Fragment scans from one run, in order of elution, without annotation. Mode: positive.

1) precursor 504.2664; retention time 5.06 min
504.2652  999
486.2477  239
421.0346  163
413.3004  146
213.1130  134
501.0690  131
339.2094  122
449.5389  115
281.1714  112
421.4549  112
443.2058  110
363.1280  108
335.1687  100
333.1121  96
166.0849  91
193.1237  91
372.2853  91
442.2647  91
301.0947  88
494.1700  86
255.1034  79
311.1736  76

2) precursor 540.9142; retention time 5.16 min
379.0337  999
354.9464  946
381.0311  770
352.9474  685
540.9121  488
210.0670  441
153.0003  292
538.9170  279
353.9525  215
380.0387  207
202.9506  153
382.0338  135
274.0288  116
444.9221  114
355.9438  102
461.9452  90
200.9545  86
446.9184  72
457.9578  72
381.0790  70
226.0634  63
290.9919  62

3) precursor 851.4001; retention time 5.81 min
437.1931  999
438.1961  304
119.0850  125
415.4210  121
189.1664  114
306.8687  108
460.8710  108
776.1488  105
127.0984  103
264.2775  101
226.1592  97
190.0505  92
438.2609  90
455.2214  90
678.9993  88
518.7404  87
698.2942  84
415.0483  82
695.1566  80
579.5239  79
223.1263  77
423.1749  76

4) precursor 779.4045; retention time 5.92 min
303.2328  999
321.2422  289
437.1938  284
304.2339  243
303.2911  179
365.1411  162
600.8830  162
472.6858  155
303.9897  148
567.1306  145
139.0260  138
364.1975  138
284.8704  134
335.2092  134
369.7953  131
252.0807  124
571.3135  124
322.2354  122
664.7587  122
438.1940  119
530.2446  119
721.4969  117

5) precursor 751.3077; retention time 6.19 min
437.1953  999
438.1989  352
439.2017  151
337.1081  148
95.0844  99
373.2354  94
270.9238  86
184.0732  85
195.1039  82
337.1821  82
607.5763  82
337.2110  81
264.2677  80
169.0698  78
495.0713  75
586.0692  72
279.1154  70
335.2670  70
556.5804  67
207.1857  66
303.1887  66
524.7426  66

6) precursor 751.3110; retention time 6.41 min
437.1940  999
337.1048  369
438.2028  239
338.1086  101
439.1950  79
142.9819  40
223.0136  40
336.1884  37
695.3405  36
328.2435  35
336.2256  35
142.9474  33
196.1635  33
337.1986  33
338.2330  33
409.0968  33
227.1260  32
551.1357  32
150.0652  32
433.8820  32
714.3597  32
371.3679  31

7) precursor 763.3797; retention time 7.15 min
421.2320  999
184.0734  487
422.2363  279
365.1318  181
321.1402  139
284.8733  96
419.1952  79
78.0245  72
531.2466  70
421.2994  69
366.1384  67
274.1067  66
185.0746  64
423.2383  64
82.1026  59
167.7953  59
310.1855  59
495.1552  59
204.0914  56
345.7350  54
98.9828  53
321.2401  53

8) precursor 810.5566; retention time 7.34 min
184.0731  999
185.0743  211
810.5656  176
126.0533  160
134.0922  143
482.3283  143
499.0912  141
175.1011  139
508.1647  124
711.4138  124
219.1241  122
289.1808  122
341.2986  122
146.9837  118
808.5217  118
186.0805  116
525.1665  114
392.8533  112
291.2274  110
633.6425  110
509.4022  106
552.3190  106

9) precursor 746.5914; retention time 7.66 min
184.0727  999
605.5510  223
606.5502  138
185.0759  122
746.5901  106
467.2332  91
321.2376  88
184.1069  80
265.2516  77
299.2586  75
167.1469  74
539.3909  69
121.0998  61
133.0846  61
164.9211  61
439.2093  61
247.2443  56
365.2314  55
345.2299  55
443.2009  53
588.3418  53
89.0634  52

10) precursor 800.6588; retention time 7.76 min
184.0732  999
602.5833  154
185.0789  102
620.5982  102
265.2733  91
264.2694  83
603.5870  82
282.2802  55
252.2657  53
356.3474  49
783.6642  47
604.5989  46
127.0582  41
249.2577  35
602.6968  35
164.9211  34
93.0832  34
603.6732  34
305.0678  33
574.6013  33
109.1059  32
605.5972  32

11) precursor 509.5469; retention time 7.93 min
509.5447  999
369.3363  321
103.0787  267
210.0828  225
213.0347  216
174.1423  207
284.2906  204
190.1081  201
102.0921  189
240.2641  189
413.0501  189
235.0851  186
256.2658  180
344.2548  180
229.1976  177
449.2652  177
97.0973  174
125.0962  171
213.0867  171
70.8994  168
86.0965  168
183.0730  165

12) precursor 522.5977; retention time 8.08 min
522.5944  999
95.0864  124
337.1843  121
345.2327  121
154.1125  115
205.0880  112
247.2405  112
413.2803  110
188.1343  108
222.1623  108
360.3304  108
408.1883  106
140.0684  105
160.0942  105
301.1381  105
207.1685  103
194.1140  101
226.0456  101
287.1459  101
127.0715  99
184.0695  96
315.2262  96

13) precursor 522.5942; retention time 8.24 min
522.5953  999
348.3528  133
149.0293  108
407.2886  107
309.2057  102
224.1396  99
247.9752  96
225.0721  94
271.2016  94
405.3813  94
184.0738  91
331.2315  90
384.3846  90
181.0932  88
170.1621  87
226.0991  87
517.8164  87
282.3423  85
259.0840  80
245.1224  77
264.2641  77
519.1245  77

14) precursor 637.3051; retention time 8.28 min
581.2433  999
637.3049  428
525.1826  273
337.0258  266
582.2432  263
394.0951  203
393.0865  201
526.1803  173
147.1156  142
583.2496  99
469.1100  98
304.2607  85
264.2708  81
527.1767  75
525.2707  73
581.3124  72
634.4566  67
311.2567  59
514.4614  57
231.1274  55
319.2906  55
345.2916  54

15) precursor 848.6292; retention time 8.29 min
184.0730  999
661.6086  148
185.0738  113
494.5699  111
124.9992  101
844.7273  84
286.2787  83
184.1030  74
155.0068  73
846.7114  72
83.0872  69
265.2735  68
606.5523  66
549.1905  62
133.0880  60
319.2622  60
575.5155  60
113.1372  59
283.0221  59
414.2748  59
505.3763  59
265.9635  57

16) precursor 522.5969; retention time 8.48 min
522.5974  999
383.3559  103
264.2713  57
381.3387  51
184.0748  43
109.1039  40
161.1020  40
209.1877  40
253.1139  40
283.2590  38
443.3655  38
446.3423  37
334.3291  36
463.3157  36
519.3726  36
185.0744  35
479.3256  35
265.1769  35
319.2628  34
415.2593  34
153.1245  33
241.1588  33

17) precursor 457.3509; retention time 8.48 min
457.3505  999
325.3101  136
455.4965  98
420.3504  78
326.3133  73
144.0751  71
415.2270  71
250.1687  68
359.8896  66
199.0304  64
181.8247  62
221.0027  62
412.2995  62
439.5190  62
163.1065  61
369.2208  59
258.2822  57
137.1317  55
175.1486  55
395.3200  55
125.1497  54
174.1516  54

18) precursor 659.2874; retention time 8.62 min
659.2887  999
264.2678  303
267.1258  203
323.1866  203
520.5080  203
502.4880  146
583.2514  145
387.1974  139
415.1789  135
638.3158  121
639.3168  112
644.5677  105
433.1809  99
83.0511  93
363.2972  93
247.2408  90
96.0445  88
97.1033  88
184.0697  87
268.1186  87
253.1993  86
357.1533  86

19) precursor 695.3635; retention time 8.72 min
637.3026  999
581.2418  949
582.2461  441
659.2828  441
184.0770  398
638.3069  273
389.3061  164
347.1936  157
422.3499  151
185.0814  149
541.2457  149
337.0243  146
371.1882  144
229.1588  142
419.1207  140
449.1580  140
581.3542  140
393.0929  138
201.1337  133
413.2730  133
147.1164  131
327.2146  131

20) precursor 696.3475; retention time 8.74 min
659.2880  999
637.3066  567
581.2427  387
638.3065  277
582.2485  144
525.1752  108
660.2902  95
393.0831  75
337.0204  64
469.1566  60
583.2513  55
82.9967  52
166.1182  52
442.8336  52
269.2643  49
286.9372  49
639.3070  49
394.1741  47
483.3458  45
273.2124  44
189.1609  43
255.2051  43

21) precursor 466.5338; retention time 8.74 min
466.5359  999
110.1005  118
240.2487  99
99.0818  96
120.0893  95
344.2879  95
285.3064  92
195.9378  88
365.0283  87
184.0722  85
237.1867  84
241.0844  81
287.2773  81
317.2872  78
327.7680  77
240.2750  76
175.0721  74
161.1397  73
289.2720  73
228.2296  72
369.3439  72
137.1315  69

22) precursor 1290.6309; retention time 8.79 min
637.3074  999
659.2841  273
638.3111  245
654.3318  216
655.3412  139
639.3115  103
660.2851  76
321.1301  71
953.5929  62
650.4196  57
1274.6047  56
337.0152  55
456.1551  55
769.5731  55
407.2453  55
521.9964  55
782.4752  55
590.0948  52
656.3578  52
520.5940  51
558.0027  51
637.0547  50

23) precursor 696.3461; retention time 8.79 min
659.2870  999
581.2449  646
637.3071  363
582.2454  171
638.3088  169
184.0720  106
660.2893  106
525.1788  96
639.3207  73
525.2759  57
583.2419  56
415.2956  55
186.0735  51
265.2512  51
318.0810  51
292.3026  50
135.0815  49
346.2494  49
336.2945  48
333.2031  47
341.1822  46
383.2133  46

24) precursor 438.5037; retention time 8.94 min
438.5007  999
137.1290  208
195.0954  142
223.1676  134
265.1029  134
275.1541  130
177.1797  126
436.4144  126
291.2698  124
101.0702  120
113.1075  120
225.1318  120
393.2193  114
152.0781  112
189.1389  112
255.1890  112
209.1616  110
275.2629  110
212.2287  108
171.0008  106
165.1664  104
268.1073  104

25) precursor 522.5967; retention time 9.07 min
522.5964  999
270.3161  42
309.2726  36
104.1064  27
506.5802  26
441.3456  20
139.0539  19
231.1639  19
283.2627  18
383.3297  18
252.2750  18
116.1081  17
177.1297  17
184.0722  17
222.7463  17
361.2366  16
408.6543  16
520.2852  16
176.0915  15
264.2635  15
280.1554  15
101.0783  15

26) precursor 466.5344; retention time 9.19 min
466.5340  999
242.2823  80
254.2789  56
99.0442  40
402.3380  37
227.2397  36
286.3147  36
212.1045  35
225.9082  35
103.0524  34
344.3141  33
449.4633  32
199.1115  31
290.1484  31
190.1739  30
114.0950  29
258.2756  29
451.5128  29
163.1089  29
168.9536  29
184.0730  29
351.2086  29

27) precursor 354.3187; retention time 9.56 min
184.0730  999
125.0009  477
264.2682  402
86.0967  260
95.0917  185
77.0093  167
172.0838  147
269.1237  147
189.1662  142
339.3225  142
93.0676  138
185.0734  138
311.2645  133
98.9808  129
81.0713  124
265.2774  124
148.0878  122
352.1922  122
338.3396  120
284.3030  118
124.1130  115
125.0760  115

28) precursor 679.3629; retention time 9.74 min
621.3120  999
509.1873  746
271.2044  651
622.3163  632
279.1123  570
566.2503  451
453.1245  431
643.2930  389
565.2492  334
677.5359  329
510.1852  272
335.1725  258
264.2632  246
265.2676  195
676.5035  193
280.1174  188
223.0545  181
309.1961  181
84.0924  172
325.2291  172
315.3079  165
433.1433  160

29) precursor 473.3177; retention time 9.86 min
361.1900  999
249.0660  422
362.1949  371
305.1307  280
418.2561  262
417.2590  237
125.0732  143
59.8974  135
95.0884  131
199.1313  131
361.1425  131
101.0724  129
82.0720  125
173.1340  125
159.0673  123
162.1355  123
120.0850  121
139.1361  121
336.3310  117
390.3792  117
194.1640  113
429.3711  113

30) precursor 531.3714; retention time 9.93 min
361.1922  999
417.2547  555
305.1325  192
418.2600  191
362.1963  163
473.3185  138
529.5490  115
528.5538  103
235.1828  85
150.1066  73
306.1357  73
118.0885  70
474.3138  64
516.4884  63
161.0994  61
459.3277  61
177.1245  60
239.1040  59
179.1780  57
193.1819  57
225.1829  57
283.2669  57

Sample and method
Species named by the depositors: Pseudomonas aeruginosa group
Instrument: maXis
Setting: pH 6
Material: sputum culture in artificial CF medium
Project: WinCF pH Experiments
Accession: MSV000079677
